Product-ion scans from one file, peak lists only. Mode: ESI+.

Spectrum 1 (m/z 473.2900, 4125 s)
+++ [> 30 %] at m/z 473.2863.
++ [5–30 %] at m/z 83.0859 85.0281 99.0444 111.1194 199.0188 203.0257 233.1508 375.3223 377.2658 385.3092 403.3169 431.2160 455.2841.

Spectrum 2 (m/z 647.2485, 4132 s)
+++ [> 30 %] at m/z 647.2477.
++ [5–30 %] at m/z 254.9922 262.0742 277.9285 305.9775 379.0066 470.3649 471.3353 497.9405 516.3011 565.6546 579.2605 615.2089 631.7072.

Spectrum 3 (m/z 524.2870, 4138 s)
+++ [> 30 %] at m/z 104.1069.
++ [5–30 %] at m/z 81.0320 105.1106 153.0873 184.0726 203.0087 205.1578 262.0835 284.9940 476.3162 481.2291 495.3272 524.2897.
+ [≤ 5 %] at m/z 206.0543.

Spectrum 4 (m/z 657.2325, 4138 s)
+++ [> 30 %] at m/z 375.0145 517.3098 657.2308.
++ [5–30 %] at m/z 176.1411 287.0457 346.9744 384.1166 424.2478 458.2341 516.2996 557.2434 589.7208 599.2202 611.2628.

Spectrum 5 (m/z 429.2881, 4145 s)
+++ [> 30 %] at m/z 83.0859 85.0293 97.0639 107.0852 123.0777 149.9760 165.0891 177.1257 184.0706 231.1718 301.2130 310.2807 353.2505 393.2782.

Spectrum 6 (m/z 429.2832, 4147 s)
+++ [> 30 %] at m/z 46.0664 55.0557 96.0861 109.0628 116.0692 137.1307 159.0533 184.0751 191.1027 235.9845 281.1896 310.2791 375.2751 411.2894.

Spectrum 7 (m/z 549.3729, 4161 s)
+++ [> 30 %] at m/z 549.3720.
++ [5–30 %] at m/z 93.0666 217.0323 283.1517 283.1871 289.1720 373.2690 415.2789 459.3194 486.2327 531.3536.
+ [≤ 5 %] at m/z 181.0858 513.1591 513.3470.

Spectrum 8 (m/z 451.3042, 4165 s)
+++ [> 30 %] at m/z 43.0179 44.0483 62.0605 104.1078 126.0010 129.0677 149.1329 175.1093 203.1435 227.1235 257.1530 277.2143 311.2548 369.2762.

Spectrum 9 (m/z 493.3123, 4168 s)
+++ [> 30 %] at m/z 104.1068 184.0723.
++ [5–30 %] at m/z 476.3117.
+ [≤ 5 %] at m/z 86.0965 258.1085 311.2568.

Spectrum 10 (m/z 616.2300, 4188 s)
+++ [> 30 %] at m/z 616.2256.
++ [5–30 %] at m/z 104.1057 166.9336 184.0745 202.9907 221.0585 226.0122 230.9025 262.0798 282.9796 343.1626 455.2098 513.1296 581.7425.

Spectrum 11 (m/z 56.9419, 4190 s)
+++ [> 30 %] at m/z 41.0262 56.9420.

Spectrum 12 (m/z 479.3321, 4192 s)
+++ [> 30 %] at m/z 479.3297.
++ [5–30 %] at m/z 85.0640 86.0939 95.0830 99.0797 104.1050 121.1000 175.1101 184.0700 221.1160 270.0020 319.2240 329.2054 461.3181.

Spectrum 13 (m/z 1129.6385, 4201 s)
+++ [> 30 %] at m/z 1061.6479 1129.6378.
++ [5–30 %] at m/z 104.1086 118.1209 483.2511 542.2715 542.3158 543.3251 980.5372 1013.4507 1062.6587 1108.0372 1120.6045.
+ [≤ 5 %] at m/z 1120.6356.

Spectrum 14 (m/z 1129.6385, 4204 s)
+++ [> 30 %] at m/z 542.3206 1061.6511 1129.6329.
++ [5–30 %] at m/z 104.1036 162.0988 380.1395 504.3018 516.3070 543.3195 658.2703 700.2855 1083.5563 1111.2430 1118.3456.

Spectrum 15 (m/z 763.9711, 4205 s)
+++ [> 30 %] at m/z 104.1069 504.3044 542.3203.
++ [5–30 %] at m/z 445.2315 483.2441 505.3077 543.3206.
+ [≤ 5 %] at m/z 118.1223 146.9807 337.2698 484.2387 506.3105 520.3343.

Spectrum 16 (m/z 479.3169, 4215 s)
+++ [> 30 %] at m/z 319.2230 338.2759.
++ [5–30 %] at m/z 83.0856 149.1311 161.0947 243.2056 245.1881 279.2323 307.2790 337.2718 401.3032 443.3169 461.3256.
+ [≤ 5 %] at m/z 67.0539.

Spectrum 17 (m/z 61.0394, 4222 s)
+++ [> 30 %] at m/z 44.0142.

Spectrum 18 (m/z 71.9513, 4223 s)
+++ [> 30 %] at m/z 44.0511 55.0551 55.9335 56.0496 57.0572 71.9523.
++ [5–30 %] at m/z 43.0549 44.9802 55.9581.
+ [≤ 5 %] at m/z 44.2950 57.0809.

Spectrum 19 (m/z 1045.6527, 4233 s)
+++ [> 30 %] at m/z 385.2635 520.3408 535.2640 544.3303 590.3124 591.3153 987.4906 995.4125 1017.0059 1019.8415 1025.0110 1025.9323 1033.7789 1034.2671.

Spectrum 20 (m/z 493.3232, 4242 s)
+++ [> 30 %] at m/z 104.1072 184.0730 493.3303.
++ [5–30 %] at m/z 86.0978 124.9987 221.1146 476.3154.
+ [≤ 5 %] at m/z 57.0708 69.0353 71.0830 160.0722 195.0950 258.1017 431.3561.

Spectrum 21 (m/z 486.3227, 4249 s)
+++ [> 30 %] at m/z 486.3275.
++ [5–30 %] at m/z 206.0526 231.1776 290.1829 427.2222.
+ [≤ 5 %] at m/z 97.0638 151.0727 190.1232 280.2024 291.2275 307.2607 319.2177 423.3229 471.2375.

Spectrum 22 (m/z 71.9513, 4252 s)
+++ [> 30 %] at m/z 56.0508 71.9515.
++ [5–30 %] at m/z 42.0338 43.0176 44.0503 44.2765 55.0545 55.9362 55.9582 57.0583.
+ [≤ 5 %] at m/z 40.0704 56.0781 70.0664.

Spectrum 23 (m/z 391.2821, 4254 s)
+++ [> 30 %] at m/z 43.0180 83.0846 86.0954 104.1066 147.1138 161.0861 161.1315 177.1532 229.1580 237.1588 261.1815 331.2606 355.2627 373.3077.

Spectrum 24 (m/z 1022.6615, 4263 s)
+++ [> 30 %] at m/z 542.3201.
++ [5–30 %] at m/z 104.1069 520.3380 521.3380 543.3279.
+ [≤ 5 %] at m/z 465.2393 483.2366 485.4173 544.3190 545.3267 750.5997 799.9715.

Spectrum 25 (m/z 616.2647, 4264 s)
+++ [> 30 %] at m/z 307.0221 308.0260 616.2615.
++ [5–30 %] at m/z 86.0924 184.0721 219.9256 235.0006 277.0145 278.9975 331.1637 353.0081 467.0737 514.2245 570.2527.

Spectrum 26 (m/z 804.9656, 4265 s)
+++ [> 30 %] at m/z 184.0723 520.3379.
++ [5–30 %] at m/z 104.1077 520.4487 521.3377 544.3282 752.3119 804.9664.
+ [≤ 5 %] at m/z 366.3325 502.3283 522.3444 675.3509 749.2663 753.3181.

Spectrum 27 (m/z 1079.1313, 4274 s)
+++ [> 30 %] at m/z 104.1069 1079.1337.
++ [5–30 %] at m/z 184.0726 520.3381 521.3443 542.3200 544.3342 545.3461 1039.6669 1040.6768 1064.6754.
+ [≤ 5 %] at m/z 502.3378 818.9587 1063.6786.

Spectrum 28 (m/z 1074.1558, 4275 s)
+++ [> 30 %] at m/z 104.1075 542.3214 566.3179 1061.6525 1062.6543.
++ [5–30 %] at m/z 543.3242 544.3372 567.3228 1063.6560.
+ [≤ 5 %] at m/z 105.1088 478.2961 483.2433 507.2553 520.3406.

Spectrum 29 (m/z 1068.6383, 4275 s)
+++ [> 30 %] at m/z 104.1079 520.3388 542.3202 544.3359 566.3223 567.3223.
++ [5–30 %] at m/z 105.1100 107.1141 543.3202 545.3403 568.3211 826.9893 871.0644 1048.0299.

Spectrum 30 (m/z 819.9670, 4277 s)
+++ [> 30 %] at m/z 104.1080 520.3395.
++ [5–30 %] at m/z 86.0983 184.0716 487.1116 521.3370 544.3422 545.3420 599.2506 759.3279 793.4008 819.9703.
+ [≤ 5 %] at m/z 506.2811 679.3619.

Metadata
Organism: Homo sapiens
MS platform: 6545 Q-TOF LC/MS
Data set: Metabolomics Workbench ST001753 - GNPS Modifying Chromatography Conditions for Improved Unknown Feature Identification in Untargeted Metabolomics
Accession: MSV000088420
